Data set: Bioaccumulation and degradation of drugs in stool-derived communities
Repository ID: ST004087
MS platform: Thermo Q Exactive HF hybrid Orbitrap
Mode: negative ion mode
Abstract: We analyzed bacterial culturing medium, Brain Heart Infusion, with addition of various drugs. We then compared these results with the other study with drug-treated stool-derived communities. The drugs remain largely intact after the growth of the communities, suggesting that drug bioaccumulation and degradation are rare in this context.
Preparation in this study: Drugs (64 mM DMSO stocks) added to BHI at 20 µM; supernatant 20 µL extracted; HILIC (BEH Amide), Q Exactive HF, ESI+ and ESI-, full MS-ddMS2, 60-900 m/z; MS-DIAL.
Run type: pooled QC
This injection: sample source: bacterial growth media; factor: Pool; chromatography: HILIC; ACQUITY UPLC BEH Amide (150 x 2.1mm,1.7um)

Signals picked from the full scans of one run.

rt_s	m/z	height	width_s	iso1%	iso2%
155	193.071	8.5e5	2	-	-
155	278.981	7.6e5	2	-	-
155	131.034	7.5e5	4	-	-
155	332.183	7.1e5	3	-	-
155	99.925	5.8e5	5	-	-
155	242.052	5.6e5	2	-	-
155	204.051	5.0e5	2	-	-
155	126.019	3.5e5	2	-	-
155	416.131	3.3e5	3	-	-
155	328.151	3.2e5	1	-	-
155	445.230	3.1e5	2	-	-
155	415.220	2.9e5	2	-	-
155	202.108	2.8e5	4	-	-
155	393.188	2.7e5	4	-	-
155	114.055	2.7e5	4	-	-
155	95.013	2.7e5	3	-	-
155	352.151	2.5e5	4	-	-
155	247.093	2.4e5	3	-	-
155	114.933	2.3e5	3	-	-
155	207.051	2.1e5	5	-	-
155	222.077	2.0e5	3	-	-
155	438.210	1.7e5	2	-	-
155	395.167	1.3e5	5	-	-
156	87.008	1.3e6	5	-	-
156	440.252	1.1e6	2	23	-
156	205.065	9.0e5	3	-	-
156	666.348	8.9e5	3	43	-
156	187.941	8.5e5	3	-	-
156	583.310	7.9e5	3	-	-
156	275.089	7.0e5	2	-	-
156	264.110	3.9e5	3	-	-
156	232.931	3.7e5	3	-	-
156	343.199	3.6e5	3	-	-
156	191.002	3.2e5	3	-	-
156	470.190	3.0e5	3	-	-
156	88.003	1.7e5	3	-	-
156	235.003	1.2e5	3	-	-
156	353.157	9.3e5	2	-	-
156	129.019	9.1e5	3	-	-
156	85.028	7.5e5	3	-	-
156	228.062	5.9e5	2	-	-
156	435.200	5.1e5	2	-	-
156	335.146	4.0e5	2	-	-
156	774.333	3.7e5	3	-	-
156	132.066	3.7e5	2	-	-
156	439.220	2.4e5	2	-	-
156	273.942	2.1e5	2	-	-
156	233.930	1.9e5	3	-	-
156	376.155	1.4e5	2	-	-
157	447.192	9.2e5	3	17	-
157	188.092	8.5e5	5	-	-
157	640.332	7.7e5	2	38	-
157	302.172	6.6e5	5	-	-
157	292.130	5.0e5	2	-	-
157	286.105	4.1e5	3	-	-
157	159.041	4.0e5	2	-	-
157	129.103	2.8e5	4	-	-
157	241.081	2.2e5	3	-	-
157	159.029	1.6e5	3	-	-
157	185.093	1.3e6	2	12	-
157	261.073	5.7e5	2	-	-
157	576.234	5.6e5	2	-	-
157	104.034	3.5e5	6	-	-
157	333.973	3.0e5	2	-	-
157	406.183	2.6e5	4	-	-
157	473.153	1.9e5	2	-	-
157	233.078	1.9e5	3	-	-
157	60.766	1.8e5	2	-	-
157	287.087	1.3e5	3	-	-
158	431.142	1.1e6	2	-	-
158	475.205	7.0e5	2	-	-
158	185.056	5.5e5	2	-	-
158	351.105	5.5e5	2	-	-
158	329.060	4.9e5	2	-	-
158	459.138	4.7e5	2	-	-
158	314.993	4.1e5	2	-	-
158	283.055	3.4e5	2	-	-
158	407.167	3.2e5	2	-	-
158	245.078	2.8e5	4	-	-
158	327.118	2.7e5	3	-	-
158	376.136	2.6e5	2	-	-
158	190.928	2.6e5	14	-	-
158	359.055	2.3e5	3	-	-
158	153.066	2.0e5	2	-	-
158	64.783	2.0e5	4	-	-
158	64.782	1.9e5	3	-	-
158	60.765	1.5e5	2	-	-
158	399.273	1.3e5	3	-	-
158	433.194	4.2e5	2	-	-
158	854.428	3.6e5	3	-	-
158	373.123	1.7e5	2	-	-
158	245.043	1.6e5	3	-	-
158	275.071	5.2e5	2	-	-
158	277.123	2.0e5	3	-	-
158	576.272	2.0e5	2	-	-
158	327.168	1.4e5	3	-	-
159	331.113	6.5e5	3	-	-
159	395.131	5.6e5	3	-	-
159	355.199	5.6e5	2	-	-
159	435.246	4.6e5	2	-	-
159	353.049	3.2e5	2	-	-
159	242.126	3.0e5	2	-	-
159	476.273	1.5e5	2	-	-
159	235.076	1.1e6	3	-	-
159	436.158	9.2e5	2	-	-
159	163.024	4.2e5	2	-	-
159	217.177	2.5e5	2	-	-
159	215.114	2.2e5	2	-	-
159	372.139	2.2e5	3	-	-
159	468.220	1.7e5	3	-	-
159	135.057	1.5e5	4	-	-
160	156.066	1.2e6	3	-	-
160	315.094	1.2e6	3	-	-
160	438.210	1.0e6	2	-	-
160	387.061	7.8e5	3	-	-
160	281.114	7.7e5	2	-	-
160	209.066	7.7e5	4	-	-
160	190.280	3.3e5	3	-	-
160	247.044	2.8e5	2	-	-
160	310.097	2.8e5	5	-	-
160	217.083	2.7e5	2	-	-
160	367.105	2.4e5	2	-	-
160	221.066	2.3e5	3	-	-
160	223.028	1.9e5	3	-	-
160	412.220	1.3e6	3	18	-
160	87.008	1.3e6	5	-	-
160	360.178	1.2e6	3	-	-
160	278.981	1.2e6	3	-	-
160	316.115	1.2e6	2	-	-
160	278.125	1.1e6	3	13	-
160	227.104	1.1e6	3	-	-
160	348.124	1.1e6	2	-	-
160	424.032	9.6e5	2	-	-
160	229.047	9.4e5	2	-	-
160	410.131	8.6e5	2	-	-
160	330.077	8.5e5	2	-	-
160	130.061	7.7e5	3	-	-
160	626.298	7.5e5	2	-	-
160	130.050	7.4e5	3	-	-
160	332.183	7.3e5	1	-	-
160	265.094	6.9e5	2	-	-
160	262.087	6.4e5	2	-	-
160	383.167	5.9e5	2	-	-
160	131.034	5.7e5	3	-	-
160	329.183	5.5e5	3	-	-
160	284.045	5.4e5	2	-	-
160	627.302	5.1e5	2	-	-
160	205.035	4.4e5	8	-	-
160	440.081	4.2e5	2	-	-
160	178.384	4.2e5	2	-	-
160	454.205	4.2e5	3	-	-
160	314.100	4.1e5	2	-	-
160	179.730	4.0e5	2	-	-
160	333.016	4.0e5	2	-	-
160	371.266	3.9e5	3	-	-
160	251.077	3.9e5	2	-	-
160	431.215	3.7e5	3	-	-
160	175.024	3.6e5	3	-	-
160	317.098	3.5e5	3	-	-
160	117.928	3.3e5	3	-	-
160	261.979	3.3e5	3	-	-
160	443.215	3.2e5	3	-	-
160	202.035	3.1e5	3	-	-
160	191.763	3.0e5	3	-	-
160	529.264	3.0e5	2	-	-
160	89.780	2.8e5	2	-	-
160	71.013	2.7e5	2	-	-
160	410.179	2.7e5	3	-	-
160	276.072	2.5e5	3	-	-
160	61.278	2.3e5	2	-	-
160	218.103	2.3e5	2	-	-
160	393.152	2.2e5	3	-	-
160	486.258	2.2e5	3	-	-
160	219.051	2.1e5	2	-	-
160	124.040	2.0e5	7	-	-
160	324.094	2.0e5	2	-	-
160	413.205	2.0e5	3	-	-
160	128.071	1.5e5	5	-	-
160	433.158	1.4e5	3	-	-
160	260.078	1.4e5	3	-	-
160	504.148	1.4e6	2	-	-
160	230.067	1.3e6	2	-	-
160	424.194	1.2e6	3	20	-
160	525.232	1.1e6	2	-	-
160	315.168	1.1e6	5	12	-
160	279.099	9.8e5	3	-	-
160	560.240	8.4e5	2	-	-
160	470.152	8.2e5	2	-	-
160	196.072	7.3e5	2	-	-
160	458.189	6.9e5	2	-	-
160	522.231	6.5e5	2	-	-
160	399.188	4.5e5	2	-	-
160	284.137	4.4e5	3	-	-
160	338.136	4.1e5	2	-	-
160	498.231	3.8e5	2	-	-
160	272.078	3.7e5	2	-	-
160	155.046	3.6e5	3	-	-
160	243.018	3.6e5	3	-	-
160	283.152	3.6e5	2	-	-
160	484.216	3.5e5	3	-	-
